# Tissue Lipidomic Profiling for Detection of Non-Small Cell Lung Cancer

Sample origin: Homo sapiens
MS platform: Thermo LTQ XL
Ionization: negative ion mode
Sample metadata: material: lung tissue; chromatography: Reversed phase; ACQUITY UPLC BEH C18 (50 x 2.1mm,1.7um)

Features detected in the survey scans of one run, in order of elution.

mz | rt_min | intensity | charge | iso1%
671.0987 | 3.77 | 1.5e5 | - | -
590.4449 | 3.77 | 6.4e4 | - | -
938.6041 | 3.77 | 6.3e4 | 1 | 65
764.5215 | 3.77 | 5.6e4 | - | -
743.5362 | 3.77 | 4.8e4 | - | -
739.5105 | 3.77 | 4.6e4 | - | -
1057.5089 | 3.77 | 4.1e4 | - | -
215.0914 | 3.77 | 3.4e4 | - | -
547.4356 | 3.77 | 3.3e4 | - | -
159.0015 | 3.77 | 3.1e4 | - | -
693.5169 | 3.77 | 2.9e4 | - | -
678.4705 | 3.77 | 2.6e4 | - | -
923.5040 | 3.78 | 2.5e5 | 1 | 52
1149.6888 | 3.78 | 1.8e5 | 1 | 57
789.1434 | 3.78 | 1.4e5 | 1 | 62
672.0992 | 3.78 | 1.1e5 | - | -
820.5679 | 3.78 | 1.0e5 | 1 | 47
744.1377 | 3.78 | 9.5e4 | - | -
745.1381 | 3.78 | 8.7e4 | 1 | 43
673.0970 | 3.78 | 8.6e4 | - | -
1070.0145 | 3.78 | 4.9e4 | 2 | 172
594.4813 | 3.78 | 3.1e4 | - | -
854.4961 | 3.80 | 1.5e5 | - | -
818.5517 | 3.80 | 1.2e5 | 1 | 38
718.4740 | 3.80 | 9.9e4 | 1 | 32
532.9243 | 3.80 | 5.4e4 | - | -
733.5188 | 3.80 | 3.1e4 | - | -
224.0266 | 3.80 | 2.9e4 | - | -
241.1436 | 3.80 | 2.7e4 | - | -
113.0591 | 3.80 | 2.5e4 | - | -
239.0588 | 3.82 | 3.5e5 | - | -
165.0394 | 3.82 | 2.4e5 | - | -
604.4606 | 3.82 | 1.9e5 | 1 | 42
1049.0093 | 3.82 | 1.7e5 | 2 | 98
844.5668 | 3.82 | 8.4e4 | 1 | 47
519.4042 | 3.82 | 8.0e4 | 1 | 44
861.4886 | 3.82 | 6.3e4 | 1 | 58
313.0779 | 3.82 | 5.6e4 | - | -
174.8596 | 3.82 | 4.2e4 | - | -
403.2635 | 3.82 | 3.5e4 | - | -
221.0303 | 3.82 | 3.0e4 | - | -
814.5240 | 3.82 | 2.6e4 | - | -
803.1953 | 3.84 | 3.0e5 | 1 | 74
223.0274 | 3.84 | 1.8e5 | - | -
149.0081 | 3.84 | 7.5e4 | - | -
448.3823 | 3.84 | 6.8e4 | - | -
560.4451 | 3.84 | 6.7e4 | - | -
868.5679 | 3.84 | 4.7e4 | - | -
157.0856 | 3.84 | 4.4e4 | - | -
753.4549 | 3.84 | 3.9e4 | - | -
240.0582 | 3.84 | 3.8e4 | - | -
577.4820 | 3.84 | 3.5e4 | - | -
228.1595 | 3.84 | 3.2e4 | - | -
241.0555 | 3.84 | 3.1e4 | - | -
567.4618 | 3.84 | 2.6e4 | - | -
133.0127 | 3.86 | 4.1e5 | - | -
493.3711 | 3.86 | 1.3e5 | 1 | 33
423.3261 | 3.86 | 8.6e4 | - | -
178.8575 | 3.86 | 5.4e4 | - | -
721.4845 | 3.86 | 4.9e4 | - | -
177.8586 | 3.86 | 4.4e4 | - | -
153.0290 | 3.86 | 4.0e4 | - | -
179.8589 | 3.86 | 3.5e4 | - | -
570.4726 | 3.86 | 3.0e4 | - | -
705.5178 | 3.88 | 4.0e5 | 1 | 44
803.4701 | 3.88 | 9.6e4 | 1 | 58
776.4976 | 3.88 | 8.1e4 | 1 | 58
212.8484 | 3.88 | 6.2e4 | - | -
135.0185 | 3.88 | 5.3e4 | - | -
201.1120 | 3.88 | 4.3e4 | - | -
176.8575 | 3.88 | 4.0e4 | - | -
437.3626 | 3.88 | 3.8e4 | - | -
283.1907 | 3.88 | 2.6e4 | - | -
133.9980 | 3.90 | 4.8e5 | - | -
134.8931 | 3.90 | 1.7e5 | - | -
180.8582 | 3.90 | 6.1e4 | - | -
862.5805 | 3.90 | 4.6e4 | - | -
381.2791 | 3.90 | 4.1e4 | - | -
184.0139 | 3.90 | 4.0e4 | - | -
210.8476 | 3.90 | 3.6e4 | - | -
829.4864 | 3.92 | 1.6e5 | - | -
655.4207 | 3.92 | 1.2e5 | 1 | 50
503.3502 | 3.92 | 4.8e4 | - | -
945.3814 | 3.92 | 3.6e4 | 1 | 87
790.5253 | 3.92 | 3.5e4 | - | -
708.4811 | 3.92 | 3.4e4 | - | -
140.0338 | 3.92 | 3.2e4 | - | -
163.0387 | 3.92 | 3.1e4 | - | -
224.8024 | 3.94 | 1.2e5 | - | -
826.5590 | 3.94 | 9.0e4 | 1 | 50
226.8002 | 3.94 | 8.9e4 | - | -
191.1065 | 3.94 | 5.6e4 | - | -
846.5833 | 3.94 | 4.9e4 | 1 | 74
118.0395 | 3.94 | 4.9e4 | - | -
407.3521 | 3.94 | 4.5e4 | - | -
806.5027 | 3.94 | 3.8e4 | - | -
171.0298 | 3.94 | 3.6e4 | - | -
149.0454 | 3.94 | 3.5e4 | - | -
162.0295 | 3.94 | 3.1e4 | - | -
192.0038 | 3.94 | 2.7e4 | - | -
